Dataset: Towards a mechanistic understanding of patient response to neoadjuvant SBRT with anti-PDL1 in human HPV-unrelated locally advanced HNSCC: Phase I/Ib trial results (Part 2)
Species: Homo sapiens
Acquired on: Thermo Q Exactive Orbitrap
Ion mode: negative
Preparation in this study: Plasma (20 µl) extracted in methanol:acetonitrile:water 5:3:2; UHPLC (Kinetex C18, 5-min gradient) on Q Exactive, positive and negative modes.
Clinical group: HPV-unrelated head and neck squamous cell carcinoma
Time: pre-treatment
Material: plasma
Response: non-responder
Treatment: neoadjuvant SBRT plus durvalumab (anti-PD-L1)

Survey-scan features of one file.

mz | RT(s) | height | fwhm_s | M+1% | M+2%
142.899 | 82 | 5.7e4 | 48 | - | -
232.059 | 82 | 4.6e4 | 16 | - | -
147.044 | 82 | 3.9e4 | 15 | - | -
134.060 | 82 | 1.2e4 | 6 | - | -
142.025 | 82 | 1.1e4 | 37 | - | -
148.918 | 82 | 8.2e3 | 31 | - | -
118.028 | 82 | 4.8e3 | 5 | - | -
128.009 | 82 | 4.2e3 | 10 | - | -
88.987 | 83 | 3.2e4 | 35 | - | -
207.077 | 83 | 1.3e4 | 8 | - | -
144.044 | 83 | 9.5e3 | 21 | - | -
146.060 | 83 | 8.8e3 | 8 | - | -
325.818 | 83 | 6.5e3 | 35 | - | -
100.014 | 83 | 5.3e3 | 7 | - | -
238.968 | 83 | 4.9e3 | 8 | - | -
190.050 | 84 | 1.9e4 | 7 | - | -
176.969 | 84 | 7.2e3 | 42 | - | -
69.016 | 84 | 1.7e4 | 52 | - | -
118.013 | 84 | 9.4e3 | 47 | - | -
232.975 | 84 | 6.1e3 | 2 | - | -
225.061 | 84 | 5.4e3 | 2 | - | -
168.077 | 84 | 4.9e3 | 3 | - | -
204.943 | 84 | 4.7e3 | 8 | - | -
140.009 | 84 | 4.0e3 | 5 | - | -
114.029 | 85 | 9.9e3 | 49 | - | -
257.925 | 85 | 6.0e3 | 9 | - | -
96.008 | 85 | 6.5e4 | 53 | - | -
155.045 | 85 | 2.2e4 | 52 | - | -
204.980 | 85 | 1.5e4 | 6 | - | -
243.909 | 85 | 1.0e4 | 36 | - | -
182.045 | 85 | 7.0e3 | 15 | - | -
298.807 | 86 | 7.5e4 | 55 | - | -
76.986 | 86 | 4.6e4 | 37 | - | -
103.002 | 86 | 4.5e4 | 36 | - | -
299.802 | 86 | 2.0e4 | 53 | - | -
309.823 | 86 | 1.6e4 | 52 | - | -
118.931 | 86 | 5.5e3 | 2 | - | -
118.950 | 86 | 5.0e3 | 5 | - | -
124.998 | 86 | 9.3e3 | 17 | - | -
329.030 | 87 | 5.5e3 | 3 | - | -
197.807 | 88 | 1.2e4 | 24 | - | -
218.959 | 88 | 5.5e3 | 14 | - | -
232.921 | 88 | 4.7e3 | 5 | - | -
135.038 | 88 | 4.7e3 | 6 | - | -
88.002 | 88 | 5.2e4 | 49 | - | -
155.001 | 88 | 3.9e4 | 57 | - | -
165.055 | 88 | 2.5e4 | 7 | - | -
192.928 | 88 | 1.1e4 | 5 | - | -
150.888 | 88 | 1.0e4 | 24 | - | -
107.925 | 88 | 7.7e3 | 29 | - | -
197.903 | 88 | 5.5e3 | 6 | - | -
167.056 | 88 | 5.4e3 | 10 | - | -
190.928 | 88 | 5.1e3 | 10 | - | -
172.105 | 88 | 4.9e3 | 9 | - | -
178.948 | 88 | 4.8e3 | 6 | - | -
108.922 | 88 | 4.6e3 | 4 | - | -
147.019 | 88 | 4.4e3 | 6 | - | -
162.933 | 89 | 1.2e4 | 38 | - | -
194.905 | 89 | 1.1e4 | 47 | - | -
138.889 | 89 | 5.9e3 | 10 | - | -
83.049 | 89 | 4.3e3 | 6 | - | -
188.904 | 90 | 6.0e3 | 5 | - | -
146.071 | 90 | 4.1e3 | 6 | - | -
144.019 | 90 | 4.7e3 | 5 | - | -
195.065 | 91 | 8.3e3 | 3 | - | -
173.056 | 91 | 4.5e3 | 4 | - | -
165.836 | 91 | 1.4e4 | 17 | - | -
171.040 | 91 | 6.7e3 | 22 | - | -
349.005 | 91 | 5.1e3 | 3 | - | -
177.040 | 91 | 4.8e3 | 3 | - | -
137.071 | 91 | 4.1e3 | 5 | - | -
76.957 | 92 | 5.5e3 | 14 | - | -
117.044 | 92 | 4.9e3 | 3 | - | -
159.101 | 92 | 5.0e4 | 10 | - | -
176.983 | 92 | 4.6e3 | 7 | - | -
111.044 | 93 | 9.3e3 | 27 | - | -
188.001 | 93 | 5.5e3 | 3 | - | -
348.997 | 93 | 5.9e3 | 6 | - | -
391.020 | 93 | 4.7e3 | 10 | - | -
172.957 | 94 | 2.4e4 | 41 | - | -
192.927 | 94 | 1.4e4 | 14 | - | -
163.839 | 94 | 1.3e4 | 17 | - | -
144.040 | 94 | 6.9e3 | 38 | - | -
222.976 | 94 | 6.0e3 | 8 | - | -
144.044 | 94 | 6.0e3 | 7 | - | -
147.920 | 94 | 5.6e3 | 31 | - | -
114.038 | 94 | 1.6e4 | 33 | - | -
129.018 | 94 | 7.4e3 | 18 | - | -
257.925 | 94 | 5.2e3 | 3 | - | -
341.999 | 94 | 4.8e3 | 8 | - | -
199.804 | 94 | 4.5e3 | 3 | - | -
158.045 | 94 | 4.0e3 | 4 | - | -
128.045 | 95 | 1.2e4 | 41 | - | -
151.014 | 95 | 4.4e3 | 4 | - | -
188.985 | 95 | 5.6e4 | 6 | 9 | -
213.149 | 95 | 5.3e3 | 11 | - | -
167.056 | 95 | 5.2e3 | 7 | - | -
83.995 | 95 | 5.1e3 | 4 | - | -
117.029 | 97 | 1.6e4 | 44 | - | -
91.930 | 97 | 1.4e4 | 37 | - | -
190.928 | 97 | 5.7e3 | 5 | - | -
146.995 | 97 | 5.4e3 | 7 | - | -
76.011 | 98 | 4.7e3 | 6 | - | -
150.001 | 98 | 5.7e3 | 7 | - | -
165.931 | 98 | 5.3e3 | 9 | - | -
193.910 | 99 | 4.6e4 | 49 | - | -
91.002 | 99 | 1.7e4 | 37 | - | -
227.916 | 99 | 1.4e4 | 41 | - | -
200.836 | 99 | 1.1e4 | 12 | - | -
214.948 | 99 | 9.3e3 | 13 | - | -
152.034 | 99 | 5.3e3 | 10 | - | -
123.044 | 99 | 4.4e3 | 6 | - | -
116.034 | 99 | 5.5e4 | 40 | - | -
90.018 | 99 | 3.9e4 | 37 | - | -
117.018 | 99 | 2.7e4 | 44 | - | -
142.974 | 99 | 2.6e4 | 9 | - | -
118.965 | 99 | 2.4e4 | 32 | - | -
180.972 | 99 | 1.5e4 | 7 | - | -
84.021 | 99 | 1.5e4 | 51 | - | -
100.963 | 99 | 1.3e4 | 5 | - | -
194.923 | 99 | 7.5e3 | 36 | - | -
140.001 | 99 | 7.2e3 | 15 | - | -
105.029 | 99 | 6.0e3 | 18 | - | -
234.923 | 99 | 5.8e3 | 5 | - | -
128.009 | 99 | 5.6e3 | 4 | - | -
118.028 | 99 | 4.9e3 | 5 | - | -
100.003 | 100 | 6.3e4 | 57 | - | -
270.812 | 100 | 2.3e4 | 53 | - | -
156.990 | 100 | 2.2e4 | 8 | - | -
153.029 | 100 | 1.3e4 | 50 | - | -
142.995 | 100 | 9.0e3 | 16 | - | -
97.028 | 100 | 7.3e3 | 36 | - | -
266.834 | 100 | 7.2e3 | 38 | - | -
127.995 | 100 | 6.6e3 | 6 | - | -
130.094 | 100 | 6.2e3 | 26 | - | -
192.964 | 100 | 6.2e3 | 19 | - | -
119.060 | 100 | 6.0e3 | 39 | - | -
218.959 | 100 | 4.7e3 | 5 | - | -
130.956 | 100 | 6.1e3 | 6 | - | -
391.021 | 100 | 5.1e3 | 6 | - | -
128.958 | 101 | 6.2e4 | 8 | - | -
183.926 | 101 | 4.3e4 | 41 | - | -
73.039 | 101 | 4.0e4 | 41 | - | -
171.001 | 101 | 7.7e3 | 8 | - | -
248.960 | 101 | 7.0e3 | 4 | - | -
329.030 | 101 | 5.3e3 | 5 | - | -
172.993 | 101 | 8.8e4 | 8 | - | -
198.839 | 101 | 6.8e4 | 49 | - | -
136.931 | 101 | 1.5e4 | 26 | - | -
146.964 | 101 | 1.4e4 | 12 | - | -
203.990 | 101 | 1.4e4 | 6 | - | -
189.974 | 101 | 1.4e4 | 11 | - | -
119.946 | 101 | 1.1e4 | 12 | - | -
213.185 | 101 | 9.6e3 | 48 | - | -
104.010 | 101 | 8.8e3 | 7 | - | -
218.006 | 101 | 8.7e3 | 11 | - | -
210.900 | 101 | 8.0e3 | 34 | - | -
226.965 | 101 | 8.0e3 | 9 | - | -
123.008 | 101 | 7.6e3 | 11 | - | -
178.948 | 101 | 7.6e3 | 8 | - | -
205.072 | 101 | 7.6e3 | 11 | - | -
159.040 | 101 | 7.0e3 | 35 | - | -
210.925 | 101 | 6.9e3 | 44 | - | -
270.975 | 101 | 6.5e3 | 6 | - | -
240.981 | 101 | 5.8e3 | 8 | - | -
134.024 | 101 | 5.3e3 | 4 | - | -
202.026 | 101 | 5.1e3 | 5 | - | -
113.979 | 101 | 4.8e3 | 7 | - | -
146.960 | 102 | 1.1e5 | 25 | - | -
218.982 | 102 | 5.4e3 | 5 | - | -
256.959 | 102 | 1.4e4 | 6 | - | -
261.914 | 102 | 5.0e3 | 5 | - | -
101.034 | 103 | 5.3e4 | 52 | - | -
130.086 | 103 | 3.3e4 | 2 | - | -
126.030 | 103 | 2.7e4 | 50 | - | -
159.978 | 103 | 1.3e4 | 7 | - | -
115.002 | 103 | 1.3e4 | 17 | - | -
164.071 | 103 | 7.4e4 | 2 | - | -
131.070 | 103 | 7.2e4 | 2 | - | -
145.061 | 103 | 4.4e4 | 2 | - | -
134.046 | 103 | 4.0e4 | 2 | - | -
164.045 | 103 | 2.7e4 | 58 | - | -
116.049 | 103 | 1.8e5 | 1 | - | -
150.055 | 103 | 9.5e4 | 2 | - | -
219.077 | 103 | 7.9e4 | 2 | - | -
186.113 | 103 | 6.3e4 | 2 | - | -
140.045 | 103 | 5.1e4 | 49 | - | -
167.034 | 103 | 4.9e4 | 2 | - | -
98.034 | 103 | 4.5e4 | 52 | - | -
160.934 | 103 | 3.9e4 | 2 | - | -
192.066 | 103 | 3.7e4 | 3 | - | -
217.107 | 103 | 3.6e4 | 3 | - | -
229.107 | 103 | 3.4e4 | 4 | - | -
215.092 | 103 | 2.9e4 | 4 | - | -
166.061 | 103 | 2.7e4 | 15 | - | -
95.024 | 104 | 1.7e5 | 53 | - | -
130.065 | 104 | 1.7e5 | 1 | - | -
142.065 | 104 | 1.4e5 | 2 | - | -
218.996 | 104 | 1.4e5 | 1 | - | -
136.050 | 104 | 1.3e5 | 48 | - | -
